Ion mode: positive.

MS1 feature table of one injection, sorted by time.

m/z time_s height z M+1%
296.134 136 2.6e1 - -
112.963 137 1.5e1 - -
114.973 137 2.0e1 - -
117.937 137 1.2e1 - -
182.967 139 1.2e1 - -
283.133 141 2.2e1 - -
166.092 141 9.1e0 - -
297.105 142 1.3e1 - -
179.055 143 1.5e1 - -
130.013 143 1.0e1 - -
111.024 143 1.8e1 - -
112.021 146 8.1e0 - -
305.116 146 2.1e1 - -
114.975 147 1.1e1 - -
169.053 147 2.5e1 - -
247.136 148 2.6e1 - -
143.962 148 8.7e0 - -
130.973 149 3.9e1 - -
112.958 149 1.2e1 - -
154.988 149 8.7e0 - -
434.166 150 9.1e0 - -
247.970 151 4.7e1 - -
171.030 152 1.7e1 - -
149.061 154 2.2e1 - -
137.063 155 4.2e1 - -
111.026 155 1.7e1 - -
102.016 155 9.1e0 - -
145.932 156 1.2e1 - -
434.158 156 2.3e1 - -
158.005 156 2.1e1 - -
128.954 158 4.1e1 - -
111.023 158 2.1e1 - -
112.017 158 9.0e0 - -
308.096 159 1.7e1 - -
130.014 159 1.0e1 - -
227.110 159 1.6e1 - -
281.157 161 4.5e1 - -
128.957 161 4.1e1 - -
100.513 162 1.0e1 - -
111.987 162 1.6e1 - -
114.974 162 1.5e1 - -
110.021 162 1.1e1 - -
100.509 162 9.1e0 - -
158.011 163 2.6e1 - -
142.966 164 8.7e0 - -
132.104 164 8.1e0 - -
173.133 164 1.1e1 - -
186.963 165 3.8e1 - -
171.034 165 1.4e1 - -
143.965 166 1.1e1 - -
111.021 167 2.1e1 - -
322.216 167 1.1e1 - -
112.016 168 8.1e0 - -
169.987 169 1.0e1 - -
145.935 170 1.5e1 - -
159.968 171 1.0e1 - -
219.056 171 4.3e1 - -
186.959 171 2.9e1 - -
171.995 171 8.1e0 - -
189.127 173 2.0e1 - -
141.964 173 4.1e1 - -
111.991 173 1.0e1 - -
102.015 174 9.3e0 - -
110.021 174 1.1e1 - -
112.018 174 9.7e0 - -
139.990 175 8.9e0 - -
158.011 176 2.3e1 - -
135.104 176 2.5e1 - -
126.967 177 8.1e0 - -
117.937 178 1.0e1 - -
115.965 178 9.1e0 - -
169.982 179 9.1e0 - -
128.955 179 4.4e1 - -
141.964 179 4.2e1 - -
100.509 180 1.1e1 - -
171.996 180 9.1e0 - -
156.975 180 9.1e0 - -
115.970 184 1.2e1 - -
102.016 184 1.5e1 - -
111.024 186 2.1e1 - -
130.012 186 1.2e1 - -
379.137 187 1.3e1 - -
158.005 187 2.4e1 - -
230.165 188 1.0e1 - -
110.018 188 9.1e0 - -
159.972 189 9.1e0 - -
130.009 189 1.1e1 - -
112.015 190 8.3e0 - -
114.973 191 1.1e1 - -
171.998 191 1.1e1 - -
146.064 192 2.3e1 - -
110.020 192 1.3e1 - -
154.997 193 8.1e0 - -
100.511 193 1.0e1 - -
599.178 194 1.3e1 - -
111.989 194 1.1e1 - -
128.957 195 3.6e1 - -
141.963 195 3.9e1 - -
158.008 195 2.9e1 - -
115.966 196 1.0e1 - -
195.925 196 8.1e0 - -
114.973 197 1.0e1 - -
186.961 197 3.5e1 - -
359.232 198 3.7e1 - -
110.019 199 1.2e1 - -
419.126 199 1.2e1 - -
171.998 199 1.1e1 - -
115.968 200 1.2e1 - -
265.164 200 8.1e0 - -
159.967 202 1.0e1 - -
145.087 202 9.6e0 - -
111.984 203 1.4e1 - -
112.020 203 1.1e1 - -
102.014 206 1.7e1 - -
182.967 206 9.1e0 - -
114.972 206 1.4e1 - -
100.511 206 9.1e0 - -
158.004 208 2.0e1 - -
694.092 208 1.3e1 - -
130.971 209 4.7e1 - -
316.227 209 1.2e1 - -
130.013 209 1.2e1 - -
113.965 210 4.9e1 - -
374.234 211 1.2e1 - -
145.928 212 1.3e1 - -
102.014 212 1.1e1 - -
158.008 214 2.0e1 - -
145.937 214 1.1e1 - -
139.027 214 9.1e0 - -
634.067 216 4.4e1 - -
318.038 216 1.3e1 - -
635.075 216 3.5e1 - -
603.134 217 3.2e1 - -
597.154 217 1.4e1 - -
112.018 217 1.1e1 - -
598.151 217 9.1e0 - -
117.938 217 1.2e1 - -
115.968 217 1.1e1 - -
693.084 218 4.9e1 - -
130.161 218 1.1e1 - -
727.208 219 2.5e1 - -
172.001 219 9.1e0 - -
177.059 219 4.8e1 - -
467.123 220 4.1e1 - -
449.112 220 3.6e1 - -
112.959 220 1.5e1 - -
141.961 221 2.7e1 - -
186.964 221 3.4e1 - -
111.987 221 2.0e1 - -
147.049 221 9.1e0 - -
169.982 222 1.3e1 - -
221.072 222 1.3e1 - -
401.168 223 2.8e1 - -
243.054 223 2.6e1 - -
159.971 223 1.3e1 - -
114.972 223 1.1e1 - -
156.973 223 8.1e0 - -
141.965 224 2.8e1 1 18
582.165 224 9.9e0 - -
186.961 225 2.8e1 - -
236.938 225 9.1e0 - -
110.019 225 8.4e0 - -
111.021 225 3.0e1 - -
158.008 225 2.9e1 - -
130.971 226 4.8e1 - -
111.984 226 1.5e1 - -
130.009 226 1.1e1 - -
114.976 226 1.0e1 - -
265.160 227 2.9e1 - -
102.015 227 1.7e1 - -
345.218 227 1.0e1 - -
609.609 227 9.1e0 - -
597.151 228 3.5e1 - -
607.610 228 3.0e1 - -
603.132 228 2.9e1 - -
614.158 228 2.2e1 - -
339.549 228 1.2e1 - -
145.932 229 1.1e1 - -
110.021 230 1.0e1 - -
727.214 230 4.8e1 - -
407.171 230 1.8e1 - -
607.608 231 4.3e1 - -
1214.222 231 3.8e1 - -
338.551 231 3.1e1 - -
564.143 231 2.2e1 - -
318.036 231 1.3e1 - -
547.578 231 1.0e1 - -
598.152 231 9.1e0 - -
579.140 232 4.8e1 - -
406.169 232 4.5e1 - -
636.087 232 2.0e1 - -
599.616 232 1.8e1 - -
1183.229 233 2.3e1 - -
592.617 233 1.4e1 - -
156.973 234 8.4e0 - -
385.139 234 2.7e1 - -
725.106 234 1.4e1 - -
1228.205 234 1.2e1 - -
333.047 235 1.7e1 - -
112.968 235 1.2e1 - -
1246.253 235 8.1e0 - -
667.100 235 3.3e1 - -
634.165 236 1.4e1 - -
659.131 236 1.2e1 - -
665.579 236 9.1e0 - -
158.005 238 1.9e1 - -
291.178 239 2.5e1 - -
158.009 240 2.5e1 - -
582.176 242 1.6e1 - -
143.963 242 1.1e1 - -
653.314 242 3.7e1 2 54
452.234 243 1.6e1 - -
587.142 244 3.5e1 - -
664.077 244 2.3e1 - -
310.045 244 1.5e1 - -
182.966 244 1.0e1 - -
956.149 245 1.5e1 - -
102.015 245 1.0e1 - -
112.020 245 1.6e1 - -
186.964 246 2.8e1 - -
613.163 246 1.3e1 - -
111.985 247 1.6e1 - -
115.969 247 1.5e1 - -
151.046 247 3.9e1 - -
431.102 247 3.7e1 - -
158.006 247 1.8e1 - -
114.970 247 9.1e0 - -
130.010 248 1.1e1 - -
581.152 248 9.1e0 - -
773.214 249 3.5e1 - -
587.146 249 4.6e1 - -
330.557 249 2.1e1 - -
331.554 249 1.6e1 - -
100.508 249 9.1e0 - -
158.010 250 2.2e1 - -
130.013 250 1.7e1 - -
311.033 250 1.3e1 - -
901.145 250 1.2e1 - -
664.084 250 4.7e1 - -
110.020 250 1.5e1 - -
181.056 251 4.4e1 - -
159.108 251 2.3e1 - -
199.063 251 1.0e1 - -
112.961 252 9.6e0 - -
177.058 253 1.5e1 - -
757.224 253 2.1e1 - -
139.025 253 9.1e0 - -
128.954 254 4.6e1 - -
111.021 254 3.7e1 - -
114.972 254 1.4e1 - -
610.264 254 1.2e1 - -
186.961 254 3.3e1 - -
656.216 254 9.1e0 - -
100.512 254 9.1e0 - -
102.013 255 8.1e0 - -
159.970 255 1.4e1 - -
169.983 255 1.4e1 - -
171.997 255 9.1e0 - -
449.113 256 3.8e1 - -
339.079 257 1.5e1 - -
1244.253 257 4.3e1 - -
648.589 257 2.5e1 - -
325.046 257 2.1e1 - -
159.965 257 9.9e0 - -
141.964 258 3.2e1 - -
552.318 258 1.8e1 - -
945.680 258 1.5e1 - -
738.091 258 1.1e1 - -
346.246 258 9.1e0 - -
169.980 258 1.3e1 - -
279.176 259 2.2e1 - -
577.164 259 2.9e1 - -
130.011 261 1.3e1 - -
579.183 261 1.1e1 - -
158.007 262 2.8e1 - -
114.966 262 1.0e1 - -
566.170 263 2.7e1 - -
112.958 263 1.0e1 - -
577.168 263 2.6e1 - -
197.090 263 2.2e1 - -
1574.431 264 1.3e1 - -
803.188 264 8.9e0 - -
840.137 265 3.8e1 - -
657.171 265 1.5e1 - -
768.073 265 1.2e1 - -
1303.271 265 4.1e1 - -
1302.288 265 4.1e1 - -
802.198 265 1.3e1 - -
785.203 266 2.3e1 - -
102.017 266 1.4e1 - -
235.184 266 1.1e1 - -
145.927 266 9.7e0 - -
186.962 268 3.6e1 - -
110.021 268 1.2e1 - -
112.021 268 2.0e1 - -
171.994 268 1.1e1 - -
579.180 269 3.1e1 - -
115.969 269 1.1e1 - -
100.510 269 9.1e0 - -
737.078 269 1.6e1 - -
496.224 270 2.8e1 - -
801.227 270 4.1e1 1 50
577.155 270 1.5e1 - -
716.136 271 1.0e1 - -
682.150 271 2.6e1 - -
112.966 271 1.5e1 - -
102.016 273 1.1e1 - -
186.960 273 4.3e1 - -
128.956 274 4.7e1 - -
611.171 274 1.9e1 - -
100.512 274 1.4e1 - -
596.167 275 2.1e1 - -
130.010 275 1.4e1 - -
112.961 275 1.2e1 - -
143.041 275 9.1e0 - -
112.018 276 1.9e1 - -
102.013 276 1.3e1 - -
159.967 277 1.0e1 - -
462.266 277 9.9e0 - -
137.989 277 9.2e0 - -
559.171 278 1.2e1 - -
114.972 278 1.1e1 - -
611.175 279 2.2e1 - -
145.931 279 1.1e1 - -
137.062 279 2.2e1 - -
521.212 279 2.2e1 - -
759.211 280 1.5e1 - -
289.991 281 1.9e1 - -
609.198 281 2.3e1 - -
231.974 281 1.0e1 - -
280.062 282 8.1e0 - -
156.975 282 1.4e1 - -
577.157 283 2.5e1 1 43
169.980 283 1.1e1 - -
139.991 283 9.1e0 - -
450.121 284 3.6e1 - -
115.969 284 1.6e1 - -
655.184 285 4.9e1 - -
145.939 285 1.7e1 - -
186.961 285 4.2e1 - -
100.510 285 9.1e0 - -
595.177 286 4.7e1 - -
172.002 286 1.1e1 - -
577.171 287 2.6e1 - -
145.932 287 1.0e1 - -
100.507 288 9.1e0 - -
111.986 288 1.9e1 - -
102.017 288 1.2e1 - -
141.963 289 3.7e1 - -
154.996 289 1.1e1 - -
115.970 289 1.5e1 - -
857.164 290 2.0e1 - -
130.013 290 1.4e1 - -
678.101 291 2.6e1 - -
428.074 291 2.5e1 - -
375.012 291 2.4e1 - -
143.045 291 1.1e1 - -
944.134 291 1.0e1 - -
805.227 291 4.0e1 - -
840.147 291 1.8e1 - -
429.083 291 1.6e1 - -
1263.352 292 1.9e1 - -
414.073 292 1.7e1 - -
1541.403 292 1.4e1 - -
1257.259 292 8.1e0 - -
797.678 293 2.8e1 - -
650.096 293 1.0e1 - -
774.613 294 1.5e1 - -
509.138 294 4.2e1 - -
115.967 294 1.3e1 - -
143.964 294 1.1e1 - -
114.974 294 1.1e1 - -
625.189 295 1.7e1 - -
112.964 295 1.1e1 - -
851.279 296 1.3e1 - -
130.011 296 1.1e1 - -
145.933 296 9.1e0 - -
207.073 296 3.1e1 - -
169.985 296 1.1e1 - -
225.080 296 1.0e1 - -
111.984 297 1.8e1 - -
595.171 299 3.8e1 - -
112.962 299 1.6e1 - -
159.973 299 1.1e1 - -
111.988 299 1.5e1 - -
624.282 299 9.5e0 - -
128.954 300 4.3e1 - -
114.972 300 1.2e1 - -
110.021 302 2.0e1 - -
145.936 302 1.4e1 - -
738.118 302 1.6e1 - -
655.194 303 3.9e1 1 45
186.963 303 3.6e1 - -
642.205 303 1.2e1 - -
596.183 303 8.4e0 - -
169.982 304 1.7e1 - -
158.006 305 2.9e1 - -
594.277 305 1.4e1 - -
347.085 305 4.1e1 - -
177.059 306 1.4e1 - -
